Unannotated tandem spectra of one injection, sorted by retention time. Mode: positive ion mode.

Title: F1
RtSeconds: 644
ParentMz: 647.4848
peak_list:
  647.484: 100
  264.266: 20
  644.531: 19
  630.623: 10
  644.441: 8
  645.523: 6
  333.235: 6
  631.620: 5
  282.276: 5

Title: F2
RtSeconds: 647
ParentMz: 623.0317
peak_list:
  339.289: 100
  603.536: 47
  477.991: 26
  558.014: 26
  623.033: 26
  393.969: 22
  540.004: 16
  340.290: 15
  604.538: 13
  476.000: 12
  204.972: 12
  413.982: 12
  111.115: 11
  288.930: 11
  290.925: 11
  621.423: 10
  415.973: 10
  291.938: 10
  270.002: 9
  289.939: 9
  125.993: 9
  455.989: 9

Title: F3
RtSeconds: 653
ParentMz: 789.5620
peak_list:
  789.562: 100
  184.074: 44
  415.280: 18
  358.282: 16
  786.597: 14
  357.280: 11
  397.270: 10
  787.599: 8
  398.271: 8
  768.568: 8
  185.079: 7
  168.036: 7
  306.281: 7
  168.077: 7
  204.087: 6
  787.532: 6
  138.061: 5
  215.181: 5
  166.097: 5
  643.527: 4
  750.568: 4

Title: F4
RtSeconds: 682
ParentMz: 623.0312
peak_list:
  339.290: 100
  540.003: 54
  623.028: 49
  603.537: 46
  264.268: 35
  621.505: 33
  393.965: 26
  135.116: 23
  604.598: 23
  265.265: 22
  340.291: 20
  373.966: 19
  558.014: 19
  415.973: 19
  110.072: 18
  455.988: 16
  95.087: 16
  236.244: 16
  125.990: 16
  371.973: 15
  248.977: 14
  413.973: 14

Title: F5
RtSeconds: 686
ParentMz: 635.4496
peak_list:
  177.055: 100
  355.264: 21
  178.058: 20
  339.291: 18
  617.435: 18
  145.029: 16
  107.086: 11
  392.170: 11
  357.279: 10
  340.283: 10
  229.193: 8
  603.540: 8
  257.224: 8
  337.271: 8
  117.049: 7
  146.032: 6
  119.087: 6
  149.129: 6
  181.122: 5
  633.484: 5

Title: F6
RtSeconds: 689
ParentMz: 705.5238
peak_list:
  184.074: 100
  430.293: 41
  703.572: 19
  309.258: 16
  355.268: 12
  337.253: 12
  215.178: 11
  227.140: 10
  431.301: 9
  186.075: 9
  705.526: 9
  213.168: 8
  351.247: 8
  184.120: 7
  109.105: 7
  203.141: 6
  163.147: 6
  702.480: 6
  412.280: 5
  295.243: 5
  185.077: 5
  322.165: 5

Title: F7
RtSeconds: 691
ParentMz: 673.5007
peak_list:
  673.500: 100
  357.279: 16
  319.226: 11
  671.446: 11
  375.247: 8
  671.487: 7
  279.232: 5
  377.267: 5
  337.275: 4
  671.565: 4
  283.257: 3
  301.157: 3

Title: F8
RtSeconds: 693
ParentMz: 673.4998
peak_list:
  673.501: 100
  319.224: 14
  671.486: 12
  357.277: 11
  377.268: 9
  375.246: 7
  337.268: 6
  285.242: 5
  299.252: 5
  671.583: 5
  149.132: 4
  637.530: 4
  355.267: 3
  233.172: 3
  653.531: 3
  371.262: 3
  249.192: 3
  281.249: 3

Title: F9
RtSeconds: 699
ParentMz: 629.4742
peak_list:
  629.473: 100
  337.236: 39
  338.237: 9
  145.103: 8
  627.535: 7
  627.462: 7
  183.140: 6
  626.453: 6
  265.243: 5

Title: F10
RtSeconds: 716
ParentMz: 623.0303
peak_list:
  623.028: 100
  540.006: 67
  264.267: 31
  604.600: 31
  413.974: 30
  393.969: 28
  414.966: 24
  455.991: 23
  245.935: 22
  558.014: 22
  329.965: 22
  287.949: 21
  619.361: 20
  415.973: 20
  145.101: 20
  290.923: 20
  605.611: 19
  354.943: 18
  541.014: 18
  620.359: 18
  475.996: 17
  337.281: 16

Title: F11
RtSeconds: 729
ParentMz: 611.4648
peak_list:
  611.464: 100
  357.277: 9
  319.228: 6
  215.177: 5

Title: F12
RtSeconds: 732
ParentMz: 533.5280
peak_list:
  284.295: 100
  530.529: 17
  531.531: 13
  270.313: 10
  283.262: 8
  533.521: 8

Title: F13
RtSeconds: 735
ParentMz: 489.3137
peak_list:
  489.315: 100
  459.305: 26
  200.062: 21
  199.054: 12
  201.050: 10
  461.299: 9
  267.118: 9
  202.063: 8
  253.100: 7
  460.306: 7
  186.046: 6
  254.105: 5
  285.236: 5
  198.044: 5
  149.001: 4
  268.118: 4
  188.040: 4
  150.009: 4
  255.105: 3
  215.054: 3
  471.291: 3
  266.108: 3

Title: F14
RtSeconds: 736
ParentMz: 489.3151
peak_list:
  489.315: 100
  459.305: 44
  200.061: 28
  267.115: 18
  461.302: 18
  460.306: 17
  199.054: 12
  253.100: 10
  202.060: 10
  269.112: 6
  201.055: 6
  186.048: 6
  152.009: 5
  255.103: 5
  268.117: 5
  215.050: 4
  462.305: 4
  149.002: 4
  254.107: 4
  150.011: 4
  203.047: 4
  471.308: 3

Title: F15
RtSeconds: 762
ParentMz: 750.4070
peak_list:
  709.380: 100
  711.380: 54
  710.383: 53
  712.383: 17
  693.349: 4
  713.382: 4
  695.348: 3

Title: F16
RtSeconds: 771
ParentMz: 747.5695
peak_list:
  709.380: 100
  710.381: 30
  711.381: 21
  747.575: 15
  693.345: 8
  702.519: 4

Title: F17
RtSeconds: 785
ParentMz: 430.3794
peak_list:
  165.091: 100
  430.380: 73
  164.083: 27
  205.122: 19
  163.110: 14
  177.089: 14
  166.095: 12
  136.087: 11
  191.105: 11
  137.096: 10
  149.097: 9
  187.113: 7
  135.079: 7
  247.172: 6
  177.127: 6
  121.063: 5
  303.232: 5
  133.099: 5
  144.093: 5
  206.126: 5
  121.102: 4
  201.125: 4

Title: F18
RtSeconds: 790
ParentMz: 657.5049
peak_list:
  657.505: 100
  357.276: 16
  592.525: 11
  144.077: 8
  593.529: 6
  282.283: 5
  169.157: 5
  297.244: 5
  174.069: 5
  125.098: 5

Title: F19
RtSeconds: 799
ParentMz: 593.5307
peak_list:
  593.530: 100
  312.300: 39
  591.476: 28
  311.293: 22
  590.478: 21

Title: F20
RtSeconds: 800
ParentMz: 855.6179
peak_list:
  855.619: 100
  515.319: 13
  516.334: 8
  852.538: 6
  851.534: 5
  314.275: 5

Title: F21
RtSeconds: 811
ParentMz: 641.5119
peak_list:
  641.509: 100
  639.510: 11
  339.290: 4
  357.281: 4
  639.419: 4

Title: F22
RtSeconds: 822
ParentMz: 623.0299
peak_list:
  623.033: 100
  540.005: 96
  477.990: 57
  393.971: 54
  413.972: 41
  558.014: 32
  331.957: 25
  351.956: 25
  456.995: 25
  292.938: 24
  475.991: 22
  373.963: 20
  245.937: 19
  285.952: 19
  415.965: 14
  125.988: 14

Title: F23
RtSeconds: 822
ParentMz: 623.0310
peak_list:
  623.028: 100
  393.969: 78
  540.009: 58
  475.996: 52
  455.989: 49
  558.019: 49
  270.001: 43
  331.951: 41
  287.942: 38
  477.998: 34
  268.986: 31
  413.981: 30
  351.956: 30
  457.982: 29
  415.972: 28
  228.967: 26
  478.988: 25
  290.927: 24
  168.001: 23
  329.963: 22
  267.943: 20

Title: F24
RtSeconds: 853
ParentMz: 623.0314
peak_list:
  623.030: 100
  540.007: 82
  477.992: 68
  558.013: 58
  393.970: 43
  331.951: 34
  475.995: 33
  455.982: 26
  289.944: 25
  413.977: 23
  311.947: 22
  373.962: 21
  247.932: 20
  415.971: 18
  290.929: 17
  329.953: 17
  352.015: 17
  229.985: 16
  372.952: 16
  351.959: 16
  309.948: 15
  125.991: 15

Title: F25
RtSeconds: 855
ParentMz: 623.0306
peak_list:
  623.030: 100
  540.006: 78
  393.968: 77
  455.984: 62
  558.013: 59
  477.987: 46
  475.993: 40
  413.974: 29
  457.982: 29
  269.939: 23
  287.950: 22
  289.943: 20
  247.934: 19
  395.963: 19
  331.955: 18
  477.000: 16
  541.006: 15
  415.972: 15
  206.970: 15
  373.966: 14
  494.006: 14
  351.960: 12

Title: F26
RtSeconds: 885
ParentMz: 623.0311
peak_list:
  540.003: 100
  623.032: 97
  393.972: 70
  477.985: 70
  413.979: 58
  558.015: 57
  475.996: 56
  331.957: 51
  455.986: 48
  541.009: 23
  291.936: 22
  269.942: 21
  415.971: 21
  265.943: 21
  289.946: 17
  168.001: 17
  287.949: 17
  190.976: 16
  353.952: 16
  411.981: 16
  248.980: 16
  391.973: 16

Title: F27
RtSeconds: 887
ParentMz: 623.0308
peak_list:
  623.032: 100
  540.005: 68
  477.990: 53
  475.988: 49
  393.969: 41
  558.014: 31
  331.953: 31
  415.971: 24
  455.987: 21
  411.982: 20
  413.979: 20
  125.989: 20
  541.003: 19
  351.960: 17
  291.939: 17
  247.933: 16
  290.932: 14
  352.941: 14
  274.929: 13
  290.010: 13
  267.941: 13
  287.951: 13

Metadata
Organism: Homo sapiens
Instrument: maXis
Study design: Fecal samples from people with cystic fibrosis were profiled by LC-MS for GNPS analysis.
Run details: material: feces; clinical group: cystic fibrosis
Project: CF Fecal study
